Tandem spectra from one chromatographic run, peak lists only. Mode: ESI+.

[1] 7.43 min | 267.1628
**+++ [over 40%]** 211.204 249.307
**++ [10 to 40%]** 123.132 137.172 143.136 169.081 183.090 207.246 209.131 225.126

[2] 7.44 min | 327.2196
**+++ [over 40%]** 267.139
**++ [10 to 40%]** 268.136 285.061
**+ [up to 10%]** 286.103

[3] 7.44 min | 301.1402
**+++ [over 40%]** 301.143
**+ [up to 10%]** 283.205

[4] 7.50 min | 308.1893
**+++ [over 40%]** 129.052 171.051 176.098 218.167 267.134 290.239
**++ [10 to 40%]** 102.134 285.062
**+ [up to 10%]** 272.236 289.222

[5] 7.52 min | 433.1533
**+++ [over 40%]** 335.201 377.096
**++ [10 to 40%]** 215.110 244.977 279.090 321.016
**+ [up to 10%]** 159.178 223.032 227.140 271.227

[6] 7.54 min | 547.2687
**+++ [over 40%]** 491.060 529.282 530.324
**+ [up to 10%]** 284.141 487.274 488.578 489.280 503.404 511.342 538.476

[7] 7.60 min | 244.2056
**+++ [over 40%]** 226.246 227.181
**++ [10 to 40%]** 163.052 186.160 187.211 191.175 202.202
**+ [up to 10%]** 161.111 165.072 216.274

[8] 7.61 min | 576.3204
**+++ [over 40%]** 349.191 518.367
**++ [10 to 40%]** 424.412 491.198 516.314 517.286 539.537 557.529 558.466 559.439

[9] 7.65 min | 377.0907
**+++ [over 40%]** 279.054 320.993
**+ [up to 10%]** 159.068 195.162 215.103 222.999 245.044 359.267

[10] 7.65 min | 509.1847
**+++ [over 40%]** 509.185
**++ [10 to 40%]** 163.117 191.090 192.096 209.122 210.129 321.029
**+ [up to 10%]** 162.111 164.123 453.123

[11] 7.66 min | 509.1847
**+++ [over 40%]** 209.134 210.123 335.166 453.133
**++ [10 to 40%]** 162.112 191.128 192.104 271.173 279.065 397.057

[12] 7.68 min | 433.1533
**+++ [over 40%]** 335.184 377.065
**++ [10 to 40%]** 215.227 279.080 321.001
**+ [up to 10%]** 159.171 223.026 245.002 271.295

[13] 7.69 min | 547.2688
**+++ [over 40%]** 491.198 529.393 530.353
**++ [10 to 40%]** 470.277 487.196 490.344 503.567 511.314 528.520 538.458

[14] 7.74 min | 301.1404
**+++ [over 40%]** 283.224
**++ [10 to 40%]** 231.134 240.165 245.237 255.288 259.261 273.229
**+ [up to 10%]** 219.252 227.250 241.175

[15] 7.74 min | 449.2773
**+++ [over 40%]** 117.010 161.101 179.112 183.042 205.148 206.153 221.122 239.133 243.018
**++ [10 to 40%]** 147.021

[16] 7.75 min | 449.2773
**+++ [over 40%]** 242.979 416.346 417.324
**++ [10 to 40%]** 183.012 221.095 431.269
**+ [up to 10%]** 393.103 402.333 403.400 415.370

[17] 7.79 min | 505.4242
**+++ [over 40%]** 447.283
**++ [10 to 40%]** 445.199 487.407 488.286
**+ [up to 10%]** 206.079 411.195 459.511 469.369 476.666 486.724

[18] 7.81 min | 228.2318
**+++ [over 40%]** 102.099 116.102
**++ [10 to 40%]** 97.050 123.019 163.086 170.074 193.229
**+ [up to 10%]** 88.964 99.125 196.227

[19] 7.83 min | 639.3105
**+++ [over 40%]** 583.249
**++ [10 to 40%]** 526.184 527.186 582.246 639.312
**+ [up to 10%]** 337.024 393.086 394.090 395.092 471.123

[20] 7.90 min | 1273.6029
**+++ [over 40%]** 581.243
**++ [10 to 40%]** 525.182 637.306
**+ [up to 10%]** 337.023 393.086 403.059 469.104 526.161 612.690 1143.435

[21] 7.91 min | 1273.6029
**+++ [over 40%]** 637.293
**++ [10 to 40%]** 525.152 581.225
**+ [up to 10%]** 469.103

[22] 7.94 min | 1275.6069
**+++ [over 40%]** 581.243 582.245 583.250
**++ [10 to 40%]** 525.182 526.184 637.305 638.310
**+ [up to 10%]** 393.088 469.091 639.309

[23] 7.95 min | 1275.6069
**+++ [over 40%]** 582.233 637.336 638.325 639.311
**++ [10 to 40%]** 525.246 526.178 581.248 583.279
**+ [up to 10%]** 469.083 527.387

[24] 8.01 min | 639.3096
**+++ [over 40%]** 583.249
**++ [10 to 40%]** 394.090 395.092 526.184 527.186 582.246 639.312
**+ [up to 10%]** 337.023 338.027 393.086

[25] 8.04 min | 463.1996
**+++ [over 40%]** 193.062 257.034 463.201
**++ [10 to 40%]** 163.052 177.068
**+ [up to 10%]** 161.036 179.047 197.058 211.073 243.018

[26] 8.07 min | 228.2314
**+++ [over 40%]** 88.118
**++ [10 to 40%]** 144.085 172.217 175.212 210.236
**+ [up to 10%]** 111.128 113.999 125.133

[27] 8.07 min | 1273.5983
**+++ [over 40%]** 581.243
**++ [10 to 40%]** 525.179 637.306
**+ [up to 10%]** 288.691 337.022 393.085 469.093 952.631 980.514 1192.588

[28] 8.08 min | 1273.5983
**+++ [over 40%]** 581.260 637.329
**++ [10 to 40%]** 525.260
**+ [up to 10%]** 469.148

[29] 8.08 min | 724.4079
**+++ [over 40%]** 637.413 638.347 665.854 695.111 706.770 707.580 716.136
**++ [10 to 40%]** 565.410 657.033 705.666

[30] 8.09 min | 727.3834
**+++ [over 40%]** 613.269 669.332
**++ [10 to 40%]** 369.182 557.208 670.337
**+ [up to 10%]** 313.120 525.151 614.277 659.290 727.384

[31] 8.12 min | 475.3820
**+++ [over 40%]** 163.117 191.089 192.096 209.122
**++ [10 to 40%]** 162.111
**+ [up to 10%]** 133.084 190.083 208.116 428.372 429.378

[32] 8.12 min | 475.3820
**+++ [over 40%]** 209.093
**++ [10 to 40%]** 191.095 192.091 208.192 429.397 456.429 457.391
**+ [up to 10%]** 163.133 190.098 428.395

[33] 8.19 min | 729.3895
**+++ [over 40%]** 614.272 615.275 670.335 671.340
**++ [10 to 40%]** 369.182 370.186 558.211 613.267 669.328
**+ [up to 10%]** 559.210

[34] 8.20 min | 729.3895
**+++ [over 40%]** 670.364
**++ [10 to 40%]** 669.427 671.341

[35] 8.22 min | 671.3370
**+++ [over 40%]** 369.183 370.186 371.189 558.210 559.212 614.273 615.276 671.339
**++ [10 to 40%]** 181.026 313.120

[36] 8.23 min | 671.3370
**+++ [over 40%]** 614.437 615.243
**++ [10 to 40%]** 613.671
**+ [up to 10%]** 369.211 370.194 558.224 559.237

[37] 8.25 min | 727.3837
**+++ [over 40%]** 613.268 669.330
**++ [10 to 40%]** 369.182 557.208
**+ [up to 10%]** 249.150 362.197 632.743 649.000 681.450 727.385

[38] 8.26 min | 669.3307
**+++ [over 40%]** 369.182 557.207 613.269 669.331
**++ [10 to 40%]** 181.026 283.109 313.120
**+ [up to 10%]** 245.094 383.198 501.144

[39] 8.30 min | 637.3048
**+++ [over 40%]** 581.243
**++ [10 to 40%]** 393.086 525.180 637.306
**+ [up to 10%]** 337.024 469.117

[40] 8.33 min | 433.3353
**+++ [over 40%]** 163.117 205.105 206.111 223.138
**++ [10 to 40%]** 162.111 373.315
**+ [up to 10%]** 191.112 192.096 204.099 372.309

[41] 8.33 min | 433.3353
**+++ [over 40%]** 223.155 401.324
**++ [10 to 40%]** 205.138 206.134 373.358 400.388 414.364 415.356
**+ [up to 10%]** 163.142 372.323

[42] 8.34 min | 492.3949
**+++ [over 40%]** 433.271
**++ [10 to 40%]** 90.128 108.133 115.890 163.012 164.121 299.259 413.015

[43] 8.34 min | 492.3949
**+++ [over 40%]** 492.395
**++ [10 to 40%]** 433.123 434.362 474.431
**+ [up to 10%]** 191.994 447.366 464.541 473.412 475.335 476.084

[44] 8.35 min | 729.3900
**+++ [over 40%]** 670.383 671.418
**++ [10 to 40%]** 669.370
**+ [up to 10%]** 711.522

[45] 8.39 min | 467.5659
**+++ [over 40%]** 121.087 167.093
**++ [10 to 40%]** 120.081
**+ [up to 10%]** 168.096

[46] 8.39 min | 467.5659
**+++ [over 40%]** 167.077
**++ [10 to 40%]** 120.074 121.064 449.548
**+ [up to 10%]** 168.072 448.660

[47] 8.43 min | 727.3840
**+++ [over 40%]** 427.188
**++ [10 to 40%]** 239.032 371.125 613.269 615.212 669.329 671.276
**+ [up to 10%]** 219.179 369.182 557.209

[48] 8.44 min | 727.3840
**+++ [over 40%]** 669.397 671.327
**++ [10 to 40%]** 427.209 668.779
**+ [up to 10%]** 640.339 642.410 667.457 670.350 691.357 709.372

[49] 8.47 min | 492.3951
**+++ [over 40%]** 434.346 447.317 475.279 476.116 483.688
**++ [10 to 40%]** 209.100 432.892 448.303 455.915 473.421

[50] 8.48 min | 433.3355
**+++ [over 40%]** 163.117 205.105 206.111 223.138
**++ [10 to 40%]** 162.110 373.315
**+ [up to 10%]** 133.108 191.112 204.099 372.309

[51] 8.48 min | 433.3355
**+++ [over 40%]** 223.117 401.289
**++ [10 to 40%]** 205.071 206.086 373.307 400.318 415.407
**+ [up to 10%]** 166.055 372.358 414.329

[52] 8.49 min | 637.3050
**+++ [over 40%]** 581.243
**++ [10 to 40%]** 393.087 525.181 637.305
**+ [up to 10%]** 337.024 469.118

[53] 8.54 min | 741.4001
**+++ [over 40%]** 683.347
**++ [10 to 40%]** 369.182 627.285 684.351 741.398
**+ [up to 10%]** 571.224 599.255 628.288 655.318

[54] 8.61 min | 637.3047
**+++ [over 40%]** 581.243
**++ [10 to 40%]** 393.087 525.181 637.304
**+ [up to 10%]** 337.024 469.118

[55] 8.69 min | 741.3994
**+++ [over 40%]** 219.174 521.334 522.336 683.347
**++ [10 to 40%]** 170.056 220.178 303.166 369.182 523.340 627.284

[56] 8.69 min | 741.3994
**+++ [over 40%]** 683.295
**++ [10 to 40%]** 219.107 521.280 522.286
**+ [up to 10%]** 220.131 303.085 304.104 523.317 722.391 723.420

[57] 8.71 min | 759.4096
**+++ [over 40%]** 283.263 401.208
**++ [10 to 40%]** 133.086 284.267 701.359
**+ [up to 10%]** 164.921 184.073 245.093 281.051 639.458

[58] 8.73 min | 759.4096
**+++ [over 40%]** 701.337
**++ [10 to 40%]** 699.364 700.573 741.527 742.506 759.417
**+ [up to 10%]** 283.214 673.710 675.105 740.676

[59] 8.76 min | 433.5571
**+++ [over 40%]** 133.083
**+ [up to 10%]** 114.066 133.107

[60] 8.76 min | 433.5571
**+++ [over 40%]** 133.079
**+ [up to 10%]** 114.090 134.104 223.071 279.137 321.113 335.188 377.166

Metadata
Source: Homo sapiens
Mass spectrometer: LTQ Velos ETD
Clinical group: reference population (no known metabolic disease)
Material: cerebrospinal fluid
Method: lipidomics LC-MS/MS positive mode
Data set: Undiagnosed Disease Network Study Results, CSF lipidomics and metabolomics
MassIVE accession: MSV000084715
